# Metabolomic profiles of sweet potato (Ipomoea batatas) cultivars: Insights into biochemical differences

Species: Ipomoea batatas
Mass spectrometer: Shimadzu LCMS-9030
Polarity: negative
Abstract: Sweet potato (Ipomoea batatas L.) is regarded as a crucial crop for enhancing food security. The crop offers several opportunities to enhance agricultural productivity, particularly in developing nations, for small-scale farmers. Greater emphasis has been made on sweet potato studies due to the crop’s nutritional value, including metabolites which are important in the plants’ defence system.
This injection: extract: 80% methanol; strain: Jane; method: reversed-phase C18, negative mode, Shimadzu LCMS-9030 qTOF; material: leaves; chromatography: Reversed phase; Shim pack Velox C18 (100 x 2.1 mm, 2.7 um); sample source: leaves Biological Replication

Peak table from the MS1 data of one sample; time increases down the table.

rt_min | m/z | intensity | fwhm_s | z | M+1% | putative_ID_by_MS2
0.52 | 386.9397 | 4.8e4 | 2 | - | - |
0.52 | 388.9380 | 2.6e4 | 2 | 1 | 32 |
0.52 | 387.9408 | 2.2e4 | 2 | - | - |
0.52 | 472.9252 | 2.1e4 | 2 | - | - |
0.52 | 500.9201 | 1.1e4 | 2 | - | - |
0.52 | 358.9446 | 8.7e3 | 2 | - | - |
0.52 | 502.9190 | 7.6e3 | 2 | 1 | 41 |
0.52 | 501.9213 | 7.2e3 | 2 | - | - |
0.52 | 360.9430 | 5.2e3 | 2 | 1 | 27 |
0.52 | 426.9205 | 1.6e4 | 2 | - | - |
0.52 | 474.9240 | 1.5e4 | 2 | 1 | 37 |
0.52 | 428.9192 | 1.2e4 | 2 | 1 | 40 |
0.52 | 473.9262 | 1.1e4 | 2 | - | - |
0.52 | 427.9216 | 9.6e3 | 2 | - | - |
0.52 | 540.9029 | 5.0e3 | 2 | - | - |
0.53 | 556.8848 | 8.4e3 | 1 | 1 | 52 |
0.53 | 442.9060 | 6.3e3 | 1 | - | - |
0.54 | 244.9639 | 2.0e4 | 3 | - | - |
0.54 | 246.9619 | 6.8e3 | 2 | 1 | 17 |
0.54 | 272.9588 | 1.1e5 | 3 | 1 | 30 |
0.54 | 554.8625 | 8.1e3 | 1 | 1 | 42 |
0.54 | 245.9650 | 6.4e3 | 2 | - | - |
0.54 | 440.8821 | 1.7e4 | 1 | 1 | 37 |
0.54 | 114.9883 | 5.1e3 | 3 | 1 | 15 |
0.55 | 158.9782 | 2.4e4 | 3 | 1 | 15 |
0.55 | 524.8437 | 4.9e3 | 1 | 1 | 39 |
0.55 | 242.9396 | 1.1e4 | 1 | 1 | 15 |
0.55 | 326.9016 | 7.6e3 | 1 | 1 | 20 |
0.55 | 410.8630 | 7.3e3 | 1 | 1 | 18 |
0.56 | 317.0548 | 1.3e4 | 3 | - | - |
0.56 | 333.0591 | 5.1e3 | 2 | - | - |
0.56 | 128.9590 | 4.7e3 | 2 | - | - |
0.57 | 461.1519 | 1.2e4 | 3 | 1 | 21 |
0.58 | 225.0615 | 1.4e4 | 28 | 1 | 10 |
0.58 | 471.0760 | 8.8e3 | 2 | 1 | 22 |
0.58 | 179.0558 | 2.3e4 | 10 | - | - |
0.58 | 275.0174 | 5.6e3 | 2 | - | - |
0.59 | 387.1147 | 5.5e4 | 2 | 1 | 15 |
0.59 | 341.1091 | 2.8e4 | 2 | 1 | 14 |
0.60 | 421.0758 | 6.4e4 | 2 | 1 | 17 | C17H18NaO11-
0.60 | 371.1198 | 2.9e4 | 3 | 1 | 14 |
0.60 | 215.0326 | 9.6e3 | 8 | - | - |
0.60 | 161.0452 | 7.2e3 | 21 | - | - |
0.60 | 292.0075 | 6.6e3 | 3 | 1 | 13 |
0.60 | 451.1229 | 4.6e3 | 8 | - | - |
0.61 | 379.0835 | 1.5e4 | 7 | - | - |
0.61 | 405.1042 | 1.0e4 | 3 | 1 | 23 |
0.61 | 533.1731 | 2.2e5 | 4 | 1 | 21 |
0.61 | 607.2099 | 8.3e3 | 4 | 1 | 26 |
0.62 | 192.0594 | 2.6e4 | 7 | 1 | 22 |
0.63 | 377.0859 | 4.3e4 | 8 | 1 | 15 |
0.63 | 404.1049 | 2.6e4 | 6 | - | - |
0.63 | 363.0339 | 4.9e3 | 7 | 1 | 21 |
0.64 | 191.0561 | 2.4e5 | 8 | - | - | C7H11O6-
0.64 | 383.1199 | 8.8e4 | 6 | 1 | 17 | C14H23O12-
0.65 | 533.3117 | 5.5e3 | 1 | - | - |
0.65 | 165.0401 | 5.7e3 | 8 | - | - |
0.65 | 527.1390 | 3.5e4 | 6 | 1 | 20 |
0.65 | 207.0508 | 1.1e4 | 10 | 1 | 10 |
0.65 | 379.1055 | 4.6e3 | 5 | - | - |
0.66 | 453.1026 | 9.0e3 | 7 | 1 | 17 |
0.67 | 185.0218 | 2.2e4 | 8 | - | - |
0.67 | 391.1058 | 1.4e4 | 4 | 1 | 15 |
0.67 | 333.0608 | 7.5e3 | 13 | 1 | 15 | C9H18O11P-
0.68 | 115.0032 | 5.3e3 | 9 | - | - |
0.68 | 133.0138 | 2.8e4 | 9 | - | - |
0.72 | 203.0195 | 7.4e3 | 13 | 1 | 11 |
0.72 | 421.0394 | 5.3e3 | 15 | - | - |
0.73 | 191.0196 | 1.6e5 | 11 | 1 | 9 |
0.73 | 111.0083 | 2.3e4 | 10 | 1 | 8 |
0.73 | 421.0032 | 1.1e4 | 6 | - | - |
0.73 | 173.0089 | 9.1e3 | 11 | - | - |
0.73 | 458.9589 | 6.0e3 | 6 | 1 | 17 |
0.80 | 439.0800 | 1.6e4 | 17 | - | - |
0.80 | 431.1046 | 5.0e3 | 11 | - | - |
0.87 | 369.0830 | 1.1e4 | 8 | 1 | 20 | C16H17O10-
0.87 | 461.1516 | 4.8e3 | 18 | 1 | 22 |
0.91 | 359.0988 | 8.5e3 | 8 | 1 | 19 |
0.94 | 501.1468 | 5.2e3 | 10 | 1 | 26 |
0.95 | 371.0986 | 1.3e4 | 12 | - | - | C16H19O10-
0.97 | 331.0672 | 8.9e3 | 10 | - | - | C13H15O10-
0.98 | 159.0296 | 8.3e3 | 9 | - | - |
1.05 | 429.0891 | 1.5e4 | 14 | 1 | 20 |
1.06 | 395.0294 | 7.6e3 | 11 | - | - | C13H15O12S-
1.15 | 315.0724 | 6.3e3 | 8 | 1 | 18 | C13H15O9-
1.21 | 341.0879 | 7.3e3 | 13 | - | - |
1.25 | 369.0830 | 9.3e3 | 19 | - | - | C16H17O10-
1.27 | 301.0565 | 1.1e4 | 14 | - | - | C12H13O9-
1.35 | 391.0439 | 4.9e3 | 21 | - | - |
1.38 | 191.0193 | 6.6e3 | 18 | - | - |
1.46 | 178.9934 | 4.8e3 | 8 | - | - |
1.47 | 353.2103 | 7.1e3 | 13 | - | - |
1.49 | 709.1903 | 7.8e3 | 14 | 1 | 23 |
1.49 | 745.1401 | 6.9e3 | 16 | - | - |
1.50 | 353.0881 | 4.5e5 | 19 | 1 | 25 | Chlorogenic Acid, C16H18O9 [M-H]-
1.50 | 707.1841 | 7.6e4 | 14 | 1 | 37 | C32H35O18-
1.50 | 451.0578 | 1.3e4 | 18 | - | - |
1.50 | 178.9933 | 4.8e3 | 2 | - | - |
1.50 | 365.0188 | 1.2e4 | 12 | - | - |
1.50 | 730.1695 | 1.2e4 | 16 | - | - |
1.51 | 729.1661 | 3.1e4 | 16 | - | - | C32H34NaO18-
1.54 | 353.2335 | 5.6e3 | 14 | - | - |
1.56 | 375.0701 | 2.6e4 | 23 | 1 | 20 |
1.69 | 447.1150 | 4.8e3 | 9 | - | - |
1.69 | 373.0335 | 4.8e3 | 7 | - | - |
1.71 | 341.0880 | 2.1e4 | 10 | - | - |
1.83 | 137.0240 | 1.7e4 | 9 | - | - |
2.02 | 344.0992 | 1.3e4 | 10 | - | - |
2.03 | 334.0702 | 7.6e3 | 10 | - | - |
2.18 | 339.0723 | 7.7e3 | 13 | - | - |
2.18 | 407.0650 | 5.0e3 | 19 | - | - |
2.24 | 375.0701 | 5.2e3 | 16 | - | - |
2.25 | 353.0881 | 6.8e4 | 15 | - | - | C16H17O9-
2.27 | 354.0915 | 1.4e4 | 15 | - | - |
2.32 | 369.0830 | 2.4e4 | 20 | - | - | C16H17O10-
2.34 | 370.0865 | 5.4e3 | 16 | - | - |
2.34 | 207.0509 | 6.8e3 | 20 | - | - |
2.39 | 299.0772 | 6.3e3 | 13 | 1 | 18 |
2.68 | 439.0886 | 7.0e3 | 16 | - | - |
2.70 | 417.1043 | 5.7e3 | 14 | - | - |
2.84 | 341.0881 | 2.2e4 | 9 | - | - |
2.90 | 411.9891 | 4.9e3 | 5 | 1 | 29 |
2.90 | 179.0347 | 1.3e5 | 12 | 1 | 11 |
2.91 | 135.0447 | 1.8e4 | 14 | - | - |
2.92 | 421.0755 | 1.2e4 | 12 | - | - | C17H18NaO11-
2.96 | 695.1845 | 4.9e3 | 12 | - | - |
2.98 | 707.3732 | 7.3e3 | 9 | - | - |
2.99 | 708.3528 | 6.3e3 | 1 | - | - |
3.01 | 191.0157 | 6.9e3 | 6 | - | - |
3.01 | 353.2105 | 6.7e3 | 21 | - | - |
3.01 | 708.3373 | 5.4e3 | 1 | 1 | 29 |
3.02 | 745.1382 | 4.6e3 | 21 | - | - |
3.03 | 708.3563 | 7.9e3 | 2 | - | - |
3.04 | 191.0174 | 6.5e3 | 2 | - | - |
3.04 | 353.0136 | 4.7e3 | 3 | - | - |
3.11 | 708.3616 | 7.0e3 | 14 | - | - |
3.11 | 191.0144 | 8.7e3 | 15 | - | - |
3.13 | 731.1713 | 6.8e3 | 22 | - | - |
3.13 | 761.1008 | 5.3e3 | 20 | - | - |
3.14 | 191.0114 | 8.9e3 | 2 | - | - |
3.15 | 729.1663 | 6.0e4 | 23 | - | - | C32H34NaO18-
3.15 | 354.0916 | 1.2e5 | 23 | - | - |
3.17 | 730.1695 | 2.4e4 | 22 | - | - |
3.17 | 191.0559 | 4.8e4 | 22 | - | - | C7H11O6-
3.18 | 451.0597 | 1.6e4 | 21 | - | - |
3.18 | 355.0937 | 2.4e4 | 23 | - | - |
3.19 | 707.1844 | 5.1e5 | 20 | 1 | 44 | C32H35O18-
3.19 | 727.1737 | 7.8e3 | 17 | - | - |
3.19 | 707.3889 | 5.6e3 | 11 | - | - |
3.20 | 709.0547 | 5.2e3 | 4 | 2 | 48 |
3.20 | 353.0882 | 5.0e5 | 25 | - | - |
3.20 | 760.0961 | 9.0e3 | 20 | - | - |
3.20 | 173.0452 | 8.3e3 | 20 | 1 | 14 |
3.26 | 353.2338 | 5.5e3 | 21 | - | - |
3.27 | 707.3702 | 5.0e3 | 5 | - | - |
3.30 | 191.0179 | 5.3e3 | 6 | - | - |
3.31 | 375.0701 | 9.7e3 | 12 | - | - |
3.31 | 707.3469 | 6.3e3 | 3 | - | - |
3.32 | 367.1037 | 6.3e3 | 7 | 1 | 19 | 3-O-Feruloylquinic acid, C17H20O9 [M-H]-
3.33 | 815.1668 | 5.1e3 | 7 | - | - |
3.34 | 531.1153 | 9.1e3 | 6 | - | - |
3.34 | 599.1992 | 5.0e3 | 7 | 1 | 42 | C27H35O15-
3.35 | 439.0888 | 1.2e5 | 9 | 1 | 22 |
3.37 | 547.1099 | 5.3e3 | 6 | - | - |
3.39 | 399.0958 | 8.7e3 | 5 | 1 | 20 |
3.40 | 427.0879 | 7.1e3 | 7 | 1 | 21 |
3.41 | 443.1929 | 4.5e4 | 4 | 1 | 24 |
3.42 | 459.1515 | 1.3e4 | 5 | 1 | 25 |
3.43 | 341.0882 | 9.2e3 | 4 | 1 | 21 |
3.44 | 395.0989 | 2.6e4 | 11 | 1 | 21 |
3.46 | 377.0552 | 2.4e4 | 4 | 1 | 18 | C14H17O10S-
3.47 | 369.0832 | 1.4e4 | 4 | - | - |
3.47 | 543.0461 | 9.4e3 | 4 | - | - | C21H19O15S-
3.48 | 487.1253 | 5.0e3 | 5 | 1 | 29 |
3.49 | 705.1686 | 1.1e4 | 14 | 1 | 37 |
3.50 | 646.1791 | 6.0e3 | 8 | - | - |
3.50 | 595.1680 | 1.3e4 | 4 | - | - |
3.52 | 305.0703 | 5.9e4 | 5 | 1 | 15 |
3.52 | 837.1930 | 2.0e4 | 6 | 1 | 42 |
3.52 | 375.0702 | 7.7e3 | 6 | 1 | 21 |
3.52 | 441.1615 | 4.6e3 | 5 | - | - |
3.53 | 729.1662 | 1.4e4 | 4 | - | - |
3.53 | 427.0713 | 5.0e3 | 5 | - | - | C18H19O10S-
3.53 | 191.0560 | 2.8e4 | 5 | - | - |
3.53 | 707.1843 | 1.0e5 | 4 | 1 | 37 | C32H35O18-
3.54 | 353.0883 | 3.8e5 | 5 | 1 | 21 | C16H17O9-
3.54 | 836.1846 | 6.8e3 | 7 | - | - |
3.54 | 730.1699 | 5.7e3 | 4 | - | - |
3.55 | 191.0136 | 7.9e3 | 4 | - | - |
3.55 | 663.1411 | 4.8e3 | 4 | 1 | 38 |
3.56 | 711.1582 | 2.8e4 | 3 | 1 | 35 |
3.57 | 313.0720 | 6.9e3 | 5 | - | - | C17H13O6-
3.58 | 885.2112 | 1.1e4 | 5 | 1 | 48 |
3.59 | 439.0888 | 3.3e4 | 4 | 1 | 24 |
3.59 | 292.0828 | 2.0e4 | 7 | 1 | 17 | C14H14NO6-
3.59 | 617.1922 | 7.4e3 | 3 | 1 | 29 |
3.59 | 547.1104 | 7.2e3 | 7 | - | - |
3.59 | 337.0933 | 4.8e3 | 5 | - | - |
3.59 | 621.1652 | 6.7e3 | 3 | 1 | 31 |
3.59 | 527.0508 | 6.1e3 | 5 | 1 | 27 |
